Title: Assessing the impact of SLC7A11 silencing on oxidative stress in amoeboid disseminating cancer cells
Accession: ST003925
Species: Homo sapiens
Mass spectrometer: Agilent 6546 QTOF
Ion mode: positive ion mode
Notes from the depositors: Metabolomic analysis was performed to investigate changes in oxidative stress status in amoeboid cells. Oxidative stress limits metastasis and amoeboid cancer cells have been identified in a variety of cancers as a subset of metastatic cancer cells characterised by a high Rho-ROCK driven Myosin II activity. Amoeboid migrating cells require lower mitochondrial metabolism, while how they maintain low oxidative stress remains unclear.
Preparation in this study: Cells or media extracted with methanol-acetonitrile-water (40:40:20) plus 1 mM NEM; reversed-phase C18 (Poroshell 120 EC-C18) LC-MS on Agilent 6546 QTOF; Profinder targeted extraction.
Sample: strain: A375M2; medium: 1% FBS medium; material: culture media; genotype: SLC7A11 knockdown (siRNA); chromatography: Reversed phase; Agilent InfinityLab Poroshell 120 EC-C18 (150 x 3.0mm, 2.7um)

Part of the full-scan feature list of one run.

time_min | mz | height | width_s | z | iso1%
19.28 | 444.401 | 5.7e3 | 5 | - | -
19.30 | 213.125 | 1.5e4 | 6 | - | -
19.30 | 305.171 | 8.2e3 | 13 | - | -
19.32 | 351.133 | 2.2e4 | 5 | 1 | 27
19.32 | 241.121 | 1.4e4 | 7 | - | -
19.32 | 273.146 | 1.0e4 | 8 | - | -
19.33 | 865.534 | 1.2e4 | 6 | 1 | 59
19.33 | 243.134 | 1.0e4 | 8 | - | -
19.37 | 1051.854 | 9.6e3 | 6 | 1 | 68
19.37 | 143.084 | 8.4e3 | 9 | - | -
19.38 | 199.110 | 1.1e4 | 7 | - | -
19.40 | 227.105 | 7.0e3 | 7 | - | -
19.42 | 564.333 | 6.7e3 | 13 | - | -
19.43 | 415.206 | 8.0e3 | 7 | 1 | 26
19.45 | 584.482 | 1.1e4 | 7 | 1 | 47
19.45 | 419.201 | 6.4e3 | 9 | - | -
19.47 | 235.167 | 4.0e4 | 7 | 1 | 19
19.47 | 189.126 | 1.1e4 | 8 | - | -
19.50 | 493.237 | 1.6e4 | 6 | 1 | 34
19.50 | 249.183 | 1.4e4 | 7 | - | -
19.52 | 567.273 | 2.7e4 | 7 | 1 | 31
19.52 | 352.244 | 1.9e4 | 6 | 1 | 22
19.55 | 465.243 | 2.1e4 | 7 | 1 | 34
19.57 | 685.430 | 8.4e3 | 27 | - | -
19.58 | 235.131 | 2.1e4 | 8 | - | -
19.60 | 161.095 | 3.1e4 | 7 | 1 | 15
19.60 | 294.204 | 2.6e4 | 8 | 1 | 21
19.60 | 277.178 | 2.1e4 | 7 | 1 | 15
19.60 | 203.105 | 2.0e4 | 8 | 1 | 24
19.60 | 315.134 | 2.0e4 | 7 | 1 | 25
19.60 | 575.330 | 1.1e4 | 7 | 1 | 43
19.60 | 813.561 | 1.1e4 | 8 | 1 | 61
19.60 | 435.196 | 8.7e3 | 7 | - | -
19.60 | 175.110 | 6.4e3 | 5 | - | -
19.62 | 340.391 | 2.9e4 | 6 | 1 | 33
19.62 | 179.105 | 8.5e3 | 7 | - | -
19.62 | 322.236 | 5.6e3 | 11 | - | -
19.63 | 607.239 | 1.8e4 | 6 | 1 | 34
19.63 | 367.163 | 5.6e3 | 10 | - | -
19.65 | 539.440 | 5.6e3 | 13 | - | -
19.68 | 460.412 | 8.0e3 | 5 | - | -
19.68 | 451.227 | 6.1e3 | 16 | - | -
19.73 | 757.465 | 5.8e3 | 7 | - | -
19.75 | 479.258 | 1.6e4 | 5 | 1 | 33
19.75 | 556.398 | 8.0e3 | 5 | - | -
19.75 | 530.420 | 7.0e3 | 5 | - | -
19.75 | 366.137 | 5.7e3 | 11 | - | -
19.77 | 399.235 | 1.1e4 | 6 | - | -
19.77 | 416.261 | 7.6e3 | 6 | - | -
19.77 | 1055.815 | 6.2e3 | 13 | - | -
19.78 | 497.211 | 1.6e4 | 5 | 1 | 30
19.78 | 437.191 | 1.2e4 | 6 | 1 | 23
19.78 | 458.283 | 9.8e3 | 5 | - | -
19.78 | 713.440 | 8.1e3 | 6 | - | -
19.78 | 761.597 | 7.1e3 | 11 | - | -
19.80 | 484.250 | 3.9e4 | 5 | 1 | 26
19.80 | 505.180 | 2.4e4 | 5 | 1 | 28
19.80 | 526.273 | 1.2e4 | 6 | 1 | 34
19.80 | 225.110 | 9.0e3 | 5 | - | -
19.80 | 512.282 | 7.7e3 | 5 | - | -
19.82 | 395.204 | 2.3e4 | 5 | 1 | 21
19.82 | 365.133 | 2.1e4 | 12 | - | -
19.82 | 1019.602 | 1.6e4 | 6 | 1 | 75
19.82 | 467.224 | 6.6e3 | 5 | - | -
19.83 | 669.413 | 1.2e4 | 6 | - | -
19.85 | 519.410 | 1.3e4 | 5 | - | -
19.87 | 593.289 | 1.1e4 | 6 | - | -
19.87 | 480.401 | 6.7e3 | 5 | - | -
19.88 | 421.228 | 3.5e4 | 5 | - | -
19.88 | 565.229 | 9.7e3 | 9 | - | -
19.90 | 597.234 | 4.1e4 | 6 | 1 | 40
19.90 | 475.227 | 2.0e4 | 6 | - | -
19.90 | 445.253 | 8.7e3 | 8 | - | -
19.92 | 529.425 | 1.3e4 | 5 | - | -
